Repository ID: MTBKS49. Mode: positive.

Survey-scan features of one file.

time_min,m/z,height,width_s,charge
12.79,760.457,4.6e1,7,-
12.79,727.431,4.5e1,5,-
12.79,597.396,9.3e1,7,-
12.79,757.441,7.9e1,11,-
12.80,835.437,5.4e1,5,-
12.80,777.457,4.1e1,6,-
12.81,759.456,1.0e2,7,-
12.81,775.449,1.0e2,21,-
12.81,741.444,8.0e1,24,-
12.81,621.257,7.4e1,4,-
12.81,600.416,4.3e1,9,-
12.82,661.398,6.1e1,4,-
12.82,499.336,5.9e1,5,-
12.82,677.384,5.7e1,16,-
12.82,245.873,5.1e1,4,-
12.82,533.342,4.4e1,11,-
12.82,721.273,4.2e1,8,-
12.83,828.501,1.0e2,7,-
12.83,615.404,9.5e1,35,-
12.83,515.328,6.8e1,7,-
12.83,499.330,5.7e1,15,-
12.83,727.446,4.8e1,3,-
12.83,625.433,4.3e1,16,-
12.84,829.474,1.1e2,18,-
12.84,828.492,1.1e2,11,-
12.84,616.406,6.4e1,14,-
12.84,617.408,6.1e1,12,-
12.84,425.182,5.1e1,4,-
12.84,633.399,4.8e1,14,-
12.85,655.268,1.4e2,15,-
12.85,732.392,5.7e1,7,-
12.85,740.428,5.0e1,4,-
12.85,833.450,1.2e2,8,1
12.86,575.384,5.5e1,13,-
12.86,543.357,5.0e1,4,-
12.86,851.413,4.2e1,12,-
12.87,461.312,6.9e1,9,-
12.87,631.395,5.8e1,16,-
12.87,830.475,5.7e1,15,-
12.87,427.194,4.8e1,6,-
12.87,590.412,4.7e1,4,1
12.88,140.987,1.0e2,11,-
12.88,623.399,6.1e1,5,-
12.88,186.978,5.8e1,31,-
12.89,641.430,6.0e1,12,1
12.89,429.227,5.4e1,21,-
12.89,543.364,4.5e1,6,-
12.89,722.483,4.4e1,6,-
12.89,686.282,4.3e1,12,-
12.89,832.430,4.2e1,6,-
12.90,599.412,8.5e1,30,-
12.90,614.409,7.5e1,7,-
12.90,849.414,6.7e1,5,1
12.90,487.329,4.2e1,12,-
12.90,743.461,6.0e1,15,-
12.90,831.444,5.8e1,6,-
12.90,335.249,4.7e1,10,-
12.90,689.394,4.1e1,6,-
12.91,634.428,7.6e1,16,-
12.91,503.330,5.5e1,6,-
12.91,753.285,5.0e1,8,-
12.92,747.361,5.3e1,12,-
12.92,478.701,4.5e1,6,-
12.93,759.456,9.7e1,16,-
12.93,177.051,6.9e1,43,-
12.93,581.408,6.8e1,15,-
12.93,705.269,6.6e1,6,-
12.93,384.155,6.0e1,15,-
12.93,575.390,5.3e1,10,-
12.93,531.350,5.1e1,16,-
12.93,600.417,4.2e1,4,-
12.95,615.402,8.2e1,12,-
12.95,816.440,4.1e1,4,-
12.96,547.355,9.6e1,26,-
12.96,140.994,7.8e1,4,-
12.96,732.396,5.4e1,3,-
12.96,690.264,4.7e1,3,-
12.96,623.282,9.7e1,12,-
12.97,757.451,9.8e1,3,-
12.97,828.502,8.7e1,2,-
12.97,671.268,8.3e1,6,-
12.97,727.435,5.1e1,11,-
12.98,661.401,5.8e1,5,-
12.98,590.409,4.9e1,18,-
12.98,810.495,4.6e1,12,-
12.99,760.460,6.0e1,15,-
13.00,624.271,4.4e1,9,-
13.00,463.289,4.4e1,7,-
13.01,595.384,8.8e1,31,-
13.01,631.407,4.8e1,4,-
13.01,658.276,9.2e1,8,-
13.01,614.406,7.5e1,7,-
13.01,691.387,5.8e1,6,-
13.01,410.266,5.3e1,17,-
13.01,416.178,4.6e1,7,-
13.01,660.379,4.5e1,6,-
13.01,579.395,4.2e1,4,-
13.02,674.286,6.4e1,7,-
13.02,834.455,6.1e1,13,-
13.02,600.415,4.8e1,7,-
13.03,598.406,6.3e1,13,-
13.03,461.311,4.9e1,6,-
13.04,243.879,1.2e2,55,-
13.04,817.458,6.3e1,7,-
13.05,631.397,5.9e1,4,-
13.06,691.266,5.5e1,5,-
13.06,597.403,1.3e2,27,-
13.06,140.992,7.8e1,8,-
13.06,623.272,7.4e1,4,-
13.06,634.430,6.0e1,14,-
13.06,579.385,4.5e1,11,-
13.07,515.332,9.1e1,13,-
13.07,831.456,6.6e1,7,-
13.07,633.406,4.6e1,23,-
13.07,707.275,4.5e1,10,-
13.07,645.424,4.5e1,5,-
13.08,690.277,5.7e1,7,-
13.08,753.282,5.0e1,8,-
13.09,432.193,8.2e1,48,2
13.09,416.182,4.7e1,9,-
13.10,842.514,1.0e2,22,-
13.10,598.412,7.6e1,5,-
13.10,599.406,6.5e1,20,-
13.10,677.376,6.3e1,9,-
13.10,675.270,6.1e1,6,-
13.10,705.276,5.6e1,5,1
13.10,517.340,5.6e1,6,-
13.10,760.446,5.2e1,5,-
13.10,830.469,5.1e1,4,-
13.10,630.435,5.1e1,8,-
13.10,777.464,4.2e1,9,-
13.11,627.431,8.6e1,5,-
13.11,659.363,7.2e1,5,-
13.11,631.406,6.4e1,7,-
13.12,547.355,1.0e2,21,-
13.12,515.327,1.0e2,13,-
13.12,828.494,9.2e1,10,-
13.12,843.501,6.1e1,4,-
13.12,499.336,4.5e1,6,-
13.12,757.443,9.7e1,19,1
13.12,433.189,5.7e1,20,-
13.12,516.340,5.5e1,7,-
13.12,614.396,4.5e1,5,-
13.12,635.428,4.2e1,7,-
13.13,847.472,1.4e2,21,-
13.13,629.428,1.1e2,9,-
13.13,547.362,1.0e2,10,-
13.13,775.448,8.7e1,13,-
13.13,848.464,8.0e1,3,-
13.13,383.151,6.3e1,19,-
13.13,789.476,6.2e1,9,-
13.13,245.877,5.8e1,24,-
13.13,354.261,4.8e1,8,-
13.13,502.363,4.4e1,6,-
13.14,425.189,7.2e1,28,-
13.15,543.247,6.3e1,12,-
13.15,531.354,4.2e1,6,-
13.16,353.260,1.9e2,22,-
13.16,507.328,5.5e1,17,-
13.17,673.275,1.5e2,27,-
13.17,655.439,4.1e1,7,-
13.17,140.995,5.8e1,4,-
13.17,354.268,5.2e1,6,-
13.17,590.416,4.8e1,8,-
13.18,642.277,4.7e1,4,-
13.18,463.297,4.7e1,12,-
13.18,691.283,4.5e1,5,-
13.18,632.401,4.3e1,4,-
13.19,623.278,8.5e1,9,-
13.19,546.383,4.8e1,6,-
13.20,731.382,4.5e1,10,-
13.22,441.210,8.5e1,26,-
13.22,624.280,4.5e1,7,-
13.23,753.267,1.0e2,17,1
13.23,629.429,1.0e2,16,-
13.23,597.397,7.8e1,28,-
13.23,641.432,7.4e1,15,1
13.23,140.993,6.4e1,4,-
13.23,621.260,1.6e2,23,-
13.23,641.282,1.6e2,14,-
13.23,622.265,1.1e2,22,-
13.23,623.268,1.0e2,12,-
13.23,659.294,8.2e1,4,-
13.24,687.262,1.1e2,6,-
13.24,392.263,9.5e1,18,-
13.24,653.256,7.2e1,17,-
13.24,654.268,7.2e1,6,-
13.24,507.322,4.7e1,8,-
13.24,670.269,4.6e1,3,-
13.25,654.257,6.3e1,7,-
13.25,393.270,6.2e1,22,-
13.25,507.332,4.5e1,8,-
13.26,182.958,1.1e2,105,-
13.26,630.434,5.1e1,8,-
13.26,642.282,5.0e1,19,-
13.27,815.451,5.2e1,5,-
13.27,530.367,4.3e1,6,-
13.28,245.875,5.4e1,4,-
13.28,441.715,4.8e1,24,-
13.29,674.277,1.1e2,21,-
